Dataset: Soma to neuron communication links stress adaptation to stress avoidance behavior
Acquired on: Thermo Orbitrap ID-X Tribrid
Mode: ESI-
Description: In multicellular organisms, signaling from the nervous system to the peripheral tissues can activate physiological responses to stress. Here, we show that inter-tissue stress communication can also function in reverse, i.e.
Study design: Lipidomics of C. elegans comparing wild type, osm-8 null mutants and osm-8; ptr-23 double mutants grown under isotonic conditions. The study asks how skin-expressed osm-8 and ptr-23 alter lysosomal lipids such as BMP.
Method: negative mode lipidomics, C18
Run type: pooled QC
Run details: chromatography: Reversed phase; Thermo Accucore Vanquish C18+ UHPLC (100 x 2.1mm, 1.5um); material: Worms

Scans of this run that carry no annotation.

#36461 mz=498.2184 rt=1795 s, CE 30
61.9883 100
65.9288 19
74.9128 23
180.8842 19

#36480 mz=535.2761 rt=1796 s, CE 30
61.9882 100
100.9337 68
110.0851 66
152.9955 76
306.2982 69

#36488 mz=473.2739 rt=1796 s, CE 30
59.0138 100
86.8672 39
91.0894 39

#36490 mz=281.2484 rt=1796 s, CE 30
281.1409 1
281.1827 1
281.2486 100
281.3304 1

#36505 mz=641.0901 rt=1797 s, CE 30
69.0276 52
94.9971 100
100.9337 55
387.0344 62
543.0579 60

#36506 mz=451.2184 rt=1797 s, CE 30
55.2200 19
59.5038 21
61.9881 100
77.6741 18

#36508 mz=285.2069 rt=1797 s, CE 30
59.0139 98
121.0289 45
285.2082 100

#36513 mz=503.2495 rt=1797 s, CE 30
59.0136 100
61.9885 67
70.0429 44
196.6176 60
290.6552 48
349.5742 44

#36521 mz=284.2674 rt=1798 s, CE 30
59.0139 17
77.1119 9
148.9875 8
183.2168 9
284.2675 100

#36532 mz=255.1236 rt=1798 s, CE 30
56.2075 100

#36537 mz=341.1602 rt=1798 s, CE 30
59.0138 100
188.8478 46
341.1560 57

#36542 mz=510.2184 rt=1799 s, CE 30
61.9884 100
175.9577 21
254.9279 22
285.8727 24

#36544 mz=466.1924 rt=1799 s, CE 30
53.4550 23
61.9882 100
74.3786 22
159.8423 21

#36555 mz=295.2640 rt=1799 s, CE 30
185.0338 7
197.2034 10
262.9626 8
295.2640 100

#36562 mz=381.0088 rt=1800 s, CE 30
59.0138 19
61.9881 23
121.0299 15
217.0037 100

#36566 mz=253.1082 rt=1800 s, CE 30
81.8976 21
209.1546 100
237.9214 21

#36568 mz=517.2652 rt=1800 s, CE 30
59.0139 100
61.9880 64
158.9750 81
270.7306 56

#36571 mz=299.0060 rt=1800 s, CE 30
59.0138 25
81.0400 8
157.0490 8
217.0032 100
245.0882 7
